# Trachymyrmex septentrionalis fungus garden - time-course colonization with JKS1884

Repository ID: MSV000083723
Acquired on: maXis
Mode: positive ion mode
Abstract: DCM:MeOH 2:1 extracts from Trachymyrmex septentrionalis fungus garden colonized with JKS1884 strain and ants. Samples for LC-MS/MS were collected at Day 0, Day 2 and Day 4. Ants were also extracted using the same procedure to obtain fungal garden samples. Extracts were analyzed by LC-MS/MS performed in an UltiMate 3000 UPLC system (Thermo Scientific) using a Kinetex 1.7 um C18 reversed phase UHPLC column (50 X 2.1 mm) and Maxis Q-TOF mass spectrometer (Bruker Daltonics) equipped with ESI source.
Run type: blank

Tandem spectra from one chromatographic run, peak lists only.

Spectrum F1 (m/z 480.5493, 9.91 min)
[227.207, 2]
[228.238, 2]
[231.021, 2]
[244.265, 2]
[256.306, 4]
[284.334, 3]
[296.325, 2]
[328.302, 2]
[328.354, 17]
[329.358, 6]
[340.398, 2]
[356.389, 3]
[396.358, 2]
[480.547, 100]

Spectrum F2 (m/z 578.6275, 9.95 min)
[267.272, 11]
[268.293, 8]
[271.322, 9]
[284.327, 10]
[295.314, 10]
[296.332, 7]
[300.333, 14]
[324.361, 18]
[326.374, 12]
[327.380, 8]
[562.629, 13]
[576.406, 7]
[576.644, 9]
[578.626, 100]

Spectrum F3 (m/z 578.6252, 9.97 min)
[100.083, 6]
[239.236, 11]
[268.298, 10]
[284.329, 7]
[296.332, 17]
[300.324, 6]
[324.358, 14]
[326.338, 7]
[326.380, 14]
[352.395, 12]
[562.649, 8]
[576.581, 7]
[576.667, 8]
[578.624, 100]

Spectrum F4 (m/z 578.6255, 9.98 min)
[267.265, 11]
[268.294, 8]
[269.299, 7]
[282.317, 10]
[296.327, 15]
[300.319, 7]
[310.318, 8]
[324.361, 6]
[326.373, 12]
[352.390, 9]
[562.627, 7]
[575.396, 10]
[576.631, 21]
[578.625, 100]

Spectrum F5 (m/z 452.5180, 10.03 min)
[200.238, 9]
[282.310, 3]
[284.331, 3]
[300.326, 55]
[301.324, 9]
[452.517, 100]

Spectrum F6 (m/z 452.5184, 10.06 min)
[200.238, 4]
[228.274, 2]
[256.287, 3]
[257.111, 2]
[280.165, 2]
[282.316, 2]
[284.332, 5]
[300.327, 43]
[301.330, 7]
[316.795, 2]
[326.800, 2]
[328.348, 2]
[335.175, 2]
[452.517, 100]

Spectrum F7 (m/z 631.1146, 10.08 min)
[142.942, 7]
[177.094, 6]
[202.110, 6]
[361.278, 7]
[574.630, 7]
[631.113, 100]

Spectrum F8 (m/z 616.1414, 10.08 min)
[167.057, 51]
[239.095, 77]
[240.096, 61]
[241.092, 52]
[285.008, 54]
[287.009, 49]
[299.063, 40]
[301.062, 65]
[302.060, 45]
[356.068, 62]
[357.067, 100]
[358.069, 94]
[420.991, 33]
[616.142, 41]

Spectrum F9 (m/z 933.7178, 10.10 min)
[335.218, 37]
[653.473, 36]
[654.481, 29]
[680.500, 35]
[693.505, 24]
[764.592, 25]
[803.619, 28]
[804.624, 58]
[805.625, 42]
[845.626, 100]
[846.628, 58]
[915.706, 67]
[916.711, 48]
[933.722, 83]

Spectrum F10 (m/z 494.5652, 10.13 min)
[226.892, 8]
[237.111, 6]
[272.807, 6]
[282.320, 12]
[296.307, 5]
[296.332, 4]
[300.319, 7]
[326.813, 6]
[338.377, 16]
[352.827, 5]
[363.787, 7]
[408.780, 5]
[415.801, 12]
[494.563, 100]

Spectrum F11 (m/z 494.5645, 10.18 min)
[139.121, 5]
[240.265, 7]
[284.335, 6]
[296.322, 5]
[324.354, 6]
[326.823, 6]
[336.150, 5]
[338.373, 6]
[339.384, 6]
[356.370, 5]
[381.796, 5]
[408.457, 10]
[492.547, 11]
[494.563, 100]

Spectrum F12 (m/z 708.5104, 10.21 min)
[439.209, 19]
[440.208, 4]
[495.264, 99]
[496.268, 31]
[497.269, 6]
[551.327, 100]
[552.328, 37]
[553.335, 8]
[607.390, 83]
[608.393, 37]
[609.395, 7]
[663.456, 58]
[664.451, 25]
[665.463, 6]

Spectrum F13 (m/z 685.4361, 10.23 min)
[685.436, 100]

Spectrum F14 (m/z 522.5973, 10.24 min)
[153.133, 3]
[254.281, 3]
[267.270, 3]
[268.296, 7]
[270.314, 12]
[271.297, 3]
[282.316, 8]
[284.326, 3]
[296.337, 4]
[300.327, 4]
[380.417, 3]
[520.533, 3]
[520.581, 4]
[522.594, 100]

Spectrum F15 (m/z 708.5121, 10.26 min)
[439.205, 20]
[440.207, 4]
[495.265, 87]
[496.267, 32]
[497.274, 5]
[551.329, 100]
[552.331, 30]
[553.331, 7]
[607.390, 75]
[608.392, 30]
[609.397, 7]
[663.451, 42]
[664.456, 19]

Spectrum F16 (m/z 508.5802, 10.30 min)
[256.300, 2]
[284.329, 2]
[338.377, 3]
[356.386, 31]
[357.390, 4]
[506.564, 2]
[508.579, 100]

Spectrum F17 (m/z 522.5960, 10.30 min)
[153.021, 3]
[181.162, 3]
[239.228, 8]
[254.287, 4]
[268.304, 3]
[270.312, 7]
[272.301, 4]
[282.309, 6]
[287.130, 3]
[296.332, 6]
[328.358, 5]
[506.578, 4]
[520.586, 3]
[522.593, 100]

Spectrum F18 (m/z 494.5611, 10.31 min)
[95.091, 6]
[114.133, 5]
[242.288, 5]
[284.321, 7]
[324.219, 5]
[338.368, 12]
[339.384, 5]
[342.368, 7]
[349.824, 5]
[354.826, 9]
[390.336, 5]
[492.469, 5]
[492.549, 8]
[494.564, 100]

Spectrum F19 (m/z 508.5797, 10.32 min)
[256.301, 3]
[284.328, 2]
[338.375, 2]
[356.387, 30]
[357.388, 5]
[506.561, 1]
[508.579, 100]

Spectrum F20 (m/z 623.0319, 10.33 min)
[289.942, 11]
[300.325, 9]
[331.958, 16]
[393.972, 22]
[415.959, 9]
[455.985, 10]
[475.997, 17]
[477.989, 33]
[478.984, 12]
[540.007, 100]
[541.013, 12]
[558.019, 42]
[620.707, 47]
[623.035, 49]

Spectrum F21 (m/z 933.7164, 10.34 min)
[415.286, 8]
[513.407, 8]
[525.352, 30]
[526.343, 8]
[597.376, 10]
[693.511, 11]
[711.481, 13]
[804.612, 11]
[805.532, 20]
[805.598, 100]
[806.597, 61]
[807.602, 17]
[915.705, 10]
[933.719, 24]

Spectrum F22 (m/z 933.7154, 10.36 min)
[207.102, 9]
[335.221, 5]
[503.361, 6]
[525.352, 14]
[526.370, 6]
[597.379, 7]
[621.495, 6]
[653.445, 5]
[747.501, 5]
[804.629, 8]
[805.595, 100]
[806.605, 50]
[807.599, 18]
[933.726, 10]

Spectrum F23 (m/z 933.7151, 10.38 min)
[207.101, 16]
[503.371, 4]
[525.353, 12]
[526.355, 5]
[599.493, 4]
[621.481, 9]
[622.496, 4]
[693.508, 4]
[735.565, 5]
[804.585, 6]
[805.602, 100]
[806.599, 38]
[807.592, 15]
[808.609, 7]

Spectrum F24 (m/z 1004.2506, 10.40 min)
[223.063, 31]
[299.061, 44]
[301.057, 26]
[355.068, 76]
[356.072, 56]
[357.069, 67]
[358.068, 24]
[359.027, 37]
[360.030, 26]
[361.023, 30]
[371.101, 44]
[372.102, 34]
[373.095, 36]
[1004.247, 100]

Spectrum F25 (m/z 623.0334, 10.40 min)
[287.950, 13]
[289.936, 14]
[353.955, 21]
[393.971, 32]
[413.979, 14]
[415.964, 17]
[455.985, 15]
[475.991, 28]
[477.987, 36]
[540.002, 89]
[541.018, 19]
[558.017, 32]
[620.700, 69]
[623.030, 100]

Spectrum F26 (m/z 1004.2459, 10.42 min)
[239.091, 21]
[299.060, 30]
[300.064, 21]
[301.063, 29]
[355.071, 86]
[356.073, 40]
[357.070, 49]
[359.030, 38]
[361.025, 28]
[371.101, 33]
[373.094, 28]
[429.085, 22]
[431.087, 29]
[1004.249, 100]

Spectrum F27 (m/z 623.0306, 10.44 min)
[284.340, 11]
[331.965, 12]
[393.970, 29]
[395.969, 13]
[413.973, 25]
[415.972, 13]
[455.997, 14]
[475.989, 13]
[477.991, 30]
[540.010, 95]
[541.007, 11]
[558.012, 40]
[620.698, 52]
[623.033, 100]

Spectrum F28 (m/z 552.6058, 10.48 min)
[267.268, 22]
[268.269, 5]
[272.292, 4]
[284.330, 5]
[296.328, 66]
[297.334, 7]
[298.342, 6]
[300.318, 6]
[356.388, 19]
[357.391, 13]
[534.595, 9]
[550.619, 100]
[552.605, 88]

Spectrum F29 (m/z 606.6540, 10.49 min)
[212.225, 2]
[267.261, 6]
[282.314, 3]
[284.320, 3]
[295.296, 3]
[296.337, 6]
[323.327, 6]
[327.393, 3]
[352.402, 3]
[355.073, 4]
[590.669, 2]
[604.644, 7]
[604.692, 3]
[606.655, 100]

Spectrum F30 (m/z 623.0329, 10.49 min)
[282.277, 16]
[289.942, 12]
[331.950, 25]
[393.970, 27]
[413.983, 13]
[415.973, 12]
[475.995, 20]
[477.988, 37]
[540.003, 81]
[541.008, 21]
[558.014, 20]
[620.638, 13]
[620.701, 50]
[623.030, 100]

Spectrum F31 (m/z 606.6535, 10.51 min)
[193.007, 3]
[267.271, 6]
[282.316, 4]
[296.331, 8]
[299.058, 4]
[323.328, 8]
[352.393, 11]
[353.420, 3]
[355.065, 3]
[356.385, 3]
[590.664, 8]
[604.627, 6]
[604.673, 3]
[606.654, 100]

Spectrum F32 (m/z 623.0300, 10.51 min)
[300.285, 16]
[300.324, 15]
[331.947, 13]
[351.964, 12]
[353.947, 15]
[393.970, 20]
[413.982, 16]
[455.990, 20]
[477.992, 65]
[540.005, 100]
[558.029, 32]
[620.710, 52]
[621.416, 16]
[623.032, 98]

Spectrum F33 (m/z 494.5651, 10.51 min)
[188.794, 6]
[198.998, 7]
[213.889, 8]
[240.265, 10]
[284.322, 10]
[285.333, 6]
[300.324, 15]
[309.826, 6]
[328.352, 7]
[338.375, 10]
[342.369, 14]
[363.793, 12]
[492.534, 8]
[494.564, 100]

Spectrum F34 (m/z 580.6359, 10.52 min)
[267.264, 11]
[268.276, 9]
[281.292, 13]
[282.278, 14]
[295.297, 11]
[296.330, 23]
[297.326, 9]
[299.305, 24]
[300.324, 20]
[324.361, 16]
[352.390, 13]
[562.622, 17]
[578.626, 81]
[580.636, 100]

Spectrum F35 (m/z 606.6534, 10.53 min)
[267.264, 4]
[268.268, 5]
[270.315, 4]
[282.309, 4]
[284.331, 4]
[296.331, 11]
[300.325, 4]
[323.329, 5]
[324.330, 4]
[352.395, 10]
[353.392, 4]
[590.660, 5]
[604.686, 4]
[606.652, 100]

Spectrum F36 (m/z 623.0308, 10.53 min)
[300.324, 17]
[311.940, 13]
[353.957, 13]
[393.971, 23]
[415.979, 17]
[455.986, 17]
[476.000, 23]
[477.987, 39]
[478.979, 14]
[540.005, 85]
[541.005, 13]
[558.007, 18]
[620.704, 50]
[623.031, 100]

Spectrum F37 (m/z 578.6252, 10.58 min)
[157.813, 25]
[267.268, 40]
[268.295, 57]
[269.324, 29]
[270.321, 28]
[282.310, 27]
[284.283, 21]
[296.337, 60]
[300.330, 88]
[324.363, 54]
[326.377, 58]
[352.394, 32]
[576.400, 31]
[576.644, 100]

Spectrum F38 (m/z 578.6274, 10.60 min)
[211.027, 6]
[270.318, 18]
[282.282, 10]
[295.295, 20]
[296.295, 7]
[296.329, 17]
[312.362, 7]
[324.364, 12]
[326.376, 7]
[328.357, 6]
[352.392, 7]
[575.445, 8]
[576.644, 26]
[578.622, 100]

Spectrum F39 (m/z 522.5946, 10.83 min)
[109.108, 2]
[158.967, 2]
[239.245, 3]
[249.156, 2]
[268.300, 12]
[272.317, 3]
[282.314, 8]
[296.334, 11]
[337.170, 2]
[338.381, 3]
[352.360, 3]
[507.568, 3]
[520.584, 7]
[522.595, 100]

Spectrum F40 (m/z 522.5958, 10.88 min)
[233.227, 3]
[267.263, 6]
[268.302, 7]
[270.315, 6]
[282.314, 6]
[296.336, 5]
[299.059, 3]
[300.322, 4]
[328.355, 3]
[336.367, 6]
[338.383, 4]
[352.358, 4]
[520.560, 4]
[522.594, 100]

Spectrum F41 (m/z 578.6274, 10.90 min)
[115.097, 6]
[211.080, 5]
[267.261, 8]
[268.302, 9]
[270.317, 13]
[284.326, 6]
[296.325, 6]
[300.302, 4]
[323.325, 5]
[326.382, 19]
[353.396, 5]
[562.636, 8]
[576.658, 11]
[578.626, 100]

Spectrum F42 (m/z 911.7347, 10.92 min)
[223.064, 14]
[225.048, 16]
[253.070, 15]
[299.061, 36]
[355.070, 100]
[356.072, 36]
[357.066, 22]
[359.029, 36]
[371.103, 31]
[373.088, 15]
[429.083, 13]
[445.124, 15]
[781.605, 19]
[911.745, 28]

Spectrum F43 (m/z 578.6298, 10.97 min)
[267.257, 8]
[270.313, 12]
[272.297, 9]
[284.295, 7]
[295.295, 15]
[296.336, 9]
[300.329, 10]
[324.362, 12]
[326.376, 13]
[352.391, 9]
[562.619, 9]
[576.607, 8]
[576.648, 13]
[578.625, 100]

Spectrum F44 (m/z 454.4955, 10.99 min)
[200.238, 4]
[282.314, 15]
[283.316, 5]
[284.324, 5]
[300.326, 24]
[452.518, 100]

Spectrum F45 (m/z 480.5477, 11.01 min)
[147.051, 2]
[160.168, 1]
[209.121, 1]
[226.252, 1]
[228.269, 4]
[256.298, 5]
[282.312, 5]
[283.321, 1]
[284.332, 4]
[356.386, 4]
[357.385, 1]
[417.294, 1]
[478.524, 2]
[480.547, 100]

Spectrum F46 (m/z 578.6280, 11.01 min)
[239.237, 5]
[256.303, 7]
[268.302, 7]
[270.316, 5]
[296.328, 9]
[300.321, 18]
[324.323, 6]
[324.358, 13]
[352.353, 5]
[352.395, 10]
[562.623, 6]
[576.411, 7]
[576.650, 18]
[578.623, 100]

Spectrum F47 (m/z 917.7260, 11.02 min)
[147.125, 5]
[239.238, 4]
[259.203, 4]
[317.213, 10]
[319.225, 8]
[354.252, 5]
[436.278, 4]
[621.476, 5]
[637.481, 7]
[745.592, 5]
[783.597, 4]
[913.729, 5]
[915.832, 4]
[917.718, 100]

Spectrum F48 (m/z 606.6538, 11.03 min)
[267.270, 8]
[282.320, 3]
[284.329, 5]
[296.335, 10]
[301.336, 3]
[321.309, 3]
[323.326, 6]
[324.332, 4]
[352.381, 5]
[353.399, 3]
[603.661, 3]
[604.645, 4]
[604.671, 5]
[606.654, 100]

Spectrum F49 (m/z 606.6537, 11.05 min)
[267.267, 10]
[282.314, 3]
[284.327, 6]
[290.185, 3]
[295.286, 3]
[296.333, 9]
[298.347, 4]
[323.333, 5]
[352.390, 14]
[356.386, 4]
[370.371, 6]
[590.641, 4]
[604.680, 3]
[606.656, 100]

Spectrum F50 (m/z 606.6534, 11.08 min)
[282.317, 3]
[284.328, 2]
[296.335, 10]
[297.339, 3]
[298.343, 4]
[300.326, 4]
[323.328, 9]
[326.367, 3]
[340.391, 3]
[352.388, 7]
[370.379, 3]
[544.463, 3]
[604.644, 4]
[606.654, 100]

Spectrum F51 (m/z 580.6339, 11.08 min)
[200.196, 6]
[225.044, 13]
[282.273, 8]
[296.334, 22]
[299.339, 7]
[300.322, 12]
[310.343, 8]
[324.358, 41]
[340.383, 14]
[562.628, 9]
[563.629, 7]
[577.631, 7]
[578.624, 100]
[580.637, 67]

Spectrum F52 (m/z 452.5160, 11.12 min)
[117.969, 2]
[200.235, 6]
[256.295, 3]
[282.317, 10]
[283.310, 3]
[284.328, 9]
[295.164, 2]
[300.327, 13]
[301.327, 4]
[355.335, 2]
[387.239, 2]
[412.485, 2]
[426.790, 2]
[452.516, 100]

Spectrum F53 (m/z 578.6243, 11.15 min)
[237.161, 8]
[256.306, 14]
[267.268, 10]
[268.301, 10]
[295.304, 14]
[300.323, 9]
[312.363, 11]
[323.321, 7]
[324.335, 7]
[326.372, 14]
[352.389, 9]
[575.418, 8]
[576.639, 12]
[578.622, 100]

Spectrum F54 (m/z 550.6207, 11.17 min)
[267.267, 10]
[268.281, 3]
[270.309, 3]
[282.328, 3]
[284.329, 6]
[285.338, 3]
[296.330, 23]
[297.332, 7]
[298.346, 4]
[300.328, 8]
[356.388, 15]
[534.603, 3]
[548.617, 10]
[550.625, 100]

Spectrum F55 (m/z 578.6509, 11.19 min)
[198.185, 6]
[267.263, 7]
[268.297, 7]
[270.312, 7]
[272.299, 5]
[296.334, 13]
[300.324, 12]
[324.364, 10]
[326.384, 6]
[352.388, 8]
[562.623, 8]
[576.414, 7]
[576.646, 19]
[578.646, 100]

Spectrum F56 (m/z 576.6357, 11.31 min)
[239.242, 56]
[270.318, 42]
[284.335, 41]
[295.306, 40]
[296.334, 27]
[298.348, 33]
[324.359, 31]
[326.337, 28]
[326.376, 50]
[352.385, 27]
[440.070, 28]
[573.496, 23]
[574.603, 30]
[576.642, 100]

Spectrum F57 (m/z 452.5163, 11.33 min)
[181.162, 2]
[200.248, 3]
[228.271, 2]
[282.314, 4]
[284.296, 2]
[284.329, 8]
[285.337, 3]
[300.243, 2]
[300.326, 12]
[301.320, 2]
[315.189, 2]
[450.306, 2]
[452.517, 100]

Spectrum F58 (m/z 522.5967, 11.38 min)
[237.150, 3]
[239.241, 4]
[256.228, 3]
[268.297, 4]
[270.313, 9]
[282.311, 3]
[296.330, 9]
[300.324, 4]
[323.329, 5]
[379.214, 3]
[396.455, 3]
[409.380, 3]
[520.579, 5]
[522.593, 100]

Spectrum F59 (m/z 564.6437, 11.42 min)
[256.302, 1]
[281.295, 1]
[282.279, 11]
[283.284, 2]
[284.333, 1]
[299.304, 2]
[309.325, 2]
[310.310, 10]
[311.312, 3]
[312.363, 1]
[327.335, 2]
[328.355, 1]
[562.621, 2]
[564.643, 100]

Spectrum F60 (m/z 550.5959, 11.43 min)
[123.121, 3]
[267.271, 9]
[268.281, 3]
[272.297, 5]
[284.333, 6]
[285.331, 4]
[296.331, 34]
[297.342, 6]
[298.307, 5]
[298.341, 4]
[300.325, 5]
[356.388, 14]
[534.593, 3]
[550.593, 100]

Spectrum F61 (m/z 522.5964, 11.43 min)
[268.287, 2]
[269.269, 2]
[270.320, 14]
[282.320, 3]
[284.327, 3]
[296.330, 8]
[303.116, 2]
[323.330, 3]
[328.356, 5]
[506.561, 3]
[520.568, 6]
[522.595, 100]

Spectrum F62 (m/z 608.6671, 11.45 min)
[267.268, 6]
[282.279, 26]
[282.315, 8]
[296.334, 8]
[299.303, 10]
[309.329, 5]
[310.312, 17]
[352.397, 8]
[353.391, 5]
[565.553, 5]
[606.651, 100]
[608.665, 62]

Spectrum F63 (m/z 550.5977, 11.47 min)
[267.265, 14]
[282.313, 3]
[284.330, 5]
[296.329, 26]
[297.332, 8]
[298.308, 6]
[298.343, 12]
[338.376, 4]
[340.389, 6]
[356.388, 16]
[357.393, 7]
[534.593, 6]
[548.621, 10]
[550.593, 100]

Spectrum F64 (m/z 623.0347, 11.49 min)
[209.158, 11]
[248.983, 13]
[301.334, 12]
[393.971, 15]
[455.984, 27]
[475.998, 21]
[477.992, 18]
[540.002, 100]
[558.022, 16]
[619.693, 14]
[620.622, 16]
[620.704, 66]
[621.420, 13]
[623.039, 58]

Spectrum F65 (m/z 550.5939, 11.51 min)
[267.269, 20]
[282.319, 6]
[284.305, 4]
[284.338, 5]
[296.335, 28]
[297.336, 4]
[298.341, 5]
[310.337, 3]
[338.385, 4]
[356.389, 26]
[357.389, 3]
[534.568, 6]
[548.595, 5]
[550.600, 100]

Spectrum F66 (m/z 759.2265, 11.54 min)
[167.057, 31]
[184.071, 13]
[225.045, 27]
[239.092, 43]
[240.099, 11]
[281.049, 20]
[299.061, 100]
[300.059, 13]
[301.057, 18]
[341.015, 10]
[355.069, 18]
[359.031, 37]
[415.036, 18]
[416.025, 11]

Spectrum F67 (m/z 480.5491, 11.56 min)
[143.034, 1]
[172.208, 1]
[223.091, 1]
[237.109, 1]
[251.152, 1]
[256.299, 1]
[276.881, 1]
[300.326, 2]
[328.346, 1]
[352.394, 1]
[356.388, 14]
[357.395, 4]
[426.470, 1]
[480.549, 100]

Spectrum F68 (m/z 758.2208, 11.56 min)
[167.058, 51]
[225.044, 25]
[239.094, 43]
[240.089, 9]
[281.053, 13]
[299.063, 100]
[300.061, 21]
[301.062, 14]
[355.070, 21]
[356.076, 11]
[359.030, 51]
[360.027, 16]
[415.036, 24]
[429.084, 13]

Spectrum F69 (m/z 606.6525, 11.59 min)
[270.321, 4]
[296.322, 9]
[300.311, 3]
[323.328, 11]
[328.360, 3]
[340.390, 4]
[352.357, 5]
[352.403, 4]
[370.361, 4]
[589.613, 3]
[590.661, 8]
[604.635, 6]
[604.665, 6]
[606.655, 100]

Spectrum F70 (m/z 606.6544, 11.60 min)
[95.094, 4]
[267.270, 5]
[284.336, 6]
[296.333, 6]
[299.296, 4]
[323.326, 9]
[324.361, 5]
[328.352, 5]
[352.368, 4]
[352.392, 5]
[590.648, 5]
[591.648, 6]
[604.645, 5]
[606.656, 100]

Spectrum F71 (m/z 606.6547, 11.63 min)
[95.093, 5]
[122.076, 5]
[267.266, 7]
[296.328, 4]
[300.325, 4]
[323.325, 9]
[326.369, 6]
[338.372, 7]
[352.394, 8]
[353.382, 5]
[590.656, 5]
[604.422, 5]
[604.632, 5]
[606.655, 100]

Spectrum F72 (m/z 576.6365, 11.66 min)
[237.074, 65]
[267.265, 87]
[270.330, 83]
[285.318, 69]
[295.291, 71]
[310.343, 80]
[312.361, 71]
[324.361, 90]
[328.386, 65]
[562.622, 100]
[573.394, 64]
[574.600, 64]

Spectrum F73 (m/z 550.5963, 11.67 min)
[97.106, 3]
[267.266, 15]
[282.306, 4]
[284.326, 9]
[296.330, 23]
[297.346, 4]
[298.343, 3]
[300.326, 5]
[310.323, 3]
[338.382, 4]
[356.386, 21]
[357.390, 4]
[548.610, 14]
[550.592, 100]

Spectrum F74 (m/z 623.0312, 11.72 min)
[269.949, 14]
[300.295, 17]
[300.327, 35]
[340.384, 14]
[393.970, 20]
[415.973, 14]
[455.982, 15]
[475.997, 23]
[478.002, 25]
[540.000, 70]
[558.019, 17]
[620.705, 100]
[621.411, 21]
[623.028, 67]

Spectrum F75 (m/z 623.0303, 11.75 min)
[282.313, 20]
[300.295, 20]
[300.329, 41]
[331.950, 16]
[393.970, 37]
[413.976, 22]
[475.996, 41]
[477.982, 46]
[478.975, 15]
[540.005, 92]
[541.003, 19]
[558.016, 38]
[620.702, 100]
[623.033, 91]

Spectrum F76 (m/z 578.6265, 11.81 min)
[239.243, 9]
[267.270, 14]
[268.287, 7]
[270.314, 12]
[284.333, 7]
[295.295, 7]
[296.339, 11]
[300.321, 13]
[324.351, 11]
[326.377, 6]
[562.628, 12]
[575.414, 8]
[576.626, 20]
[578.622, 100]

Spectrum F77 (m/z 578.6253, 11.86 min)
[258.284, 32]
[268.286, 55]
[270.315, 99]
[282.290, 37]
[295.297, 36]
[296.333, 64]
[300.317, 100]
[323.327, 39]
[352.386, 35]
[354.376, 33]
[561.637, 36]
[562.639, 43]
[576.607, 45]
[576.645, 89]

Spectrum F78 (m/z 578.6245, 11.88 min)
[253.100, 46]
[267.272, 55]
[268.301, 88]
[270.311, 44]
[295.302, 57]
[296.327, 72]
[300.323, 100]
[324.358, 68]
[326.384, 49]
[340.392, 38]
[426.421, 38]
[562.623, 38]
[575.414, 59]
[576.636, 88]

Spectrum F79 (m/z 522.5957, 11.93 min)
[191.020, 4]
[239.246, 7]
[254.267, 4]
[268.299, 12]
[271.321, 4]
[282.320, 8]
[284.333, 4]
[296.333, 9]
[300.331, 3]
[356.382, 5]
[371.270, 4]
[506.575, 4]
[520.585, 6]
[522.596, 100]

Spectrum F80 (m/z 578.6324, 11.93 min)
[205.983, 6]
[268.304, 8]
[270.284, 7]
[270.313, 11]
[284.328, 6]
[296.330, 10]
[300.324, 20]
[324.352, 6]
[326.380, 18]
[342.340, 7]
[562.630, 8]
[576.591, 7]
[576.641, 14]
[578.624, 100]

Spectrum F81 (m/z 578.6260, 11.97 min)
[282.313, 7]
[284.325, 7]
[295.293, 7]
[300.325, 10]
[312.359, 7]
[324.365, 8]
[326.365, 5]
[338.377, 5]
[340.400, 5]
[352.397, 5]
[491.266, 5]
[562.610, 5]
[576.636, 26]
[578.622, 100]

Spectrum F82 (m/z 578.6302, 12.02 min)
[267.268, 9]
[268.307, 8]
[270.336, 11]
[284.336, 10]
[295.295, 10]
[296.299, 8]
[296.336, 18]
[300.329, 9]
[323.350, 12]
[324.361, 21]
[352.387, 13]
[562.618, 8]
[576.655, 22]
[578.629, 100]

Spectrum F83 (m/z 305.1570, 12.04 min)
[115.966, 4]
[133.973, 5]
[178.154, 6]
[212.236, 10]
[222.980, 5]
[246.153, 4]
[246.229, 4]
[249.124, 5]
[305.155, 100]

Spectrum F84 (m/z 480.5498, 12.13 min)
[105.080, 1]
[170.042, 1]
[175.000, 1]
[228.264, 2]
[253.079, 1]
[256.299, 2]
[282.323, 1]
[284.328, 1]
[310.345, 3]
[328.357, 11]
[329.361, 2]
[356.386, 4]
[478.527, 3]
[480.548, 100]

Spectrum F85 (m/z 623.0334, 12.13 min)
[331.954, 12]
[351.958, 15]
[393.972, 20]
[413.979, 18]
[415.975, 18]
[455.984, 30]
[457.982, 11]
[475.994, 34]
[477.988, 47]
[478.993, 11]
[540.007, 88]
[541.008, 17]
[558.023, 23]
[623.035, 100]

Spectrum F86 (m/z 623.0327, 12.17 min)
[289.942, 11]
[331.948, 9]
[351.963, 15]
[393.971, 18]
[413.977, 13]
[415.968, 20]
[455.984, 24]
[457.984, 9]
[475.989, 26]
[477.990, 36]
[540.005, 100]
[541.006, 11]
[558.013, 35]
[623.032, 94]

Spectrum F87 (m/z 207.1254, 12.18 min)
[107.067, 8]
[122.075, 7]
[124.090, 25]
[125.071, 5]
[125.094, 7]
[138.036, 6]
[139.091, 6]
[147.070, 5]
[148.089, 100]
[149.094, 9]
[150.071, 6]
[165.085, 6]
[165.113, 37]
[166.123, 6]

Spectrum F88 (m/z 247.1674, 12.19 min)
[107.068, 17]
[108.073, 18]
[124.091, 100]
[132.059, 6]
[148.091, 57]
[149.079, 7]
[153.148, 6]
[177.077, 5]
[187.099, 5]
[188.089, 5]
[190.067, 5]
[191.053, 5]
[204.124, 5]
[227.095, 5]

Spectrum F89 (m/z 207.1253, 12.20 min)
[107.062, 6]
[107.077, 7]
[109.081, 8]
[121.067, 8]
[124.091, 11]
[133.078, 9]
[148.089, 100]
[149.059, 8]
[149.075, 11]
[150.065, 21]
[164.097, 9]
[165.113, 27]
[166.099, 12]
[178.128, 6]

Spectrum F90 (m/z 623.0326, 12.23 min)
[226.952, 8]
[331.949, 11]
[351.960, 13]
[393.964, 19]
[413.974, 13]
[415.970, 18]
[455.988, 15]
[457.985, 10]
[475.993, 18]
[477.988, 31]
[540.007, 100]
[541.005, 12]
[558.017, 35]
[623.033, 75]

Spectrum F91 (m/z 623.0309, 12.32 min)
[269.937, 7]
[291.940, 7]
[331.954, 10]
[351.958, 10]
[393.970, 23]
[413.974, 15]
[415.970, 16]
[455.987, 14]
[475.992, 27]
[477.985, 42]
[540.005, 100]
[541.010, 12]
[558.017, 30]
[623.031, 97]
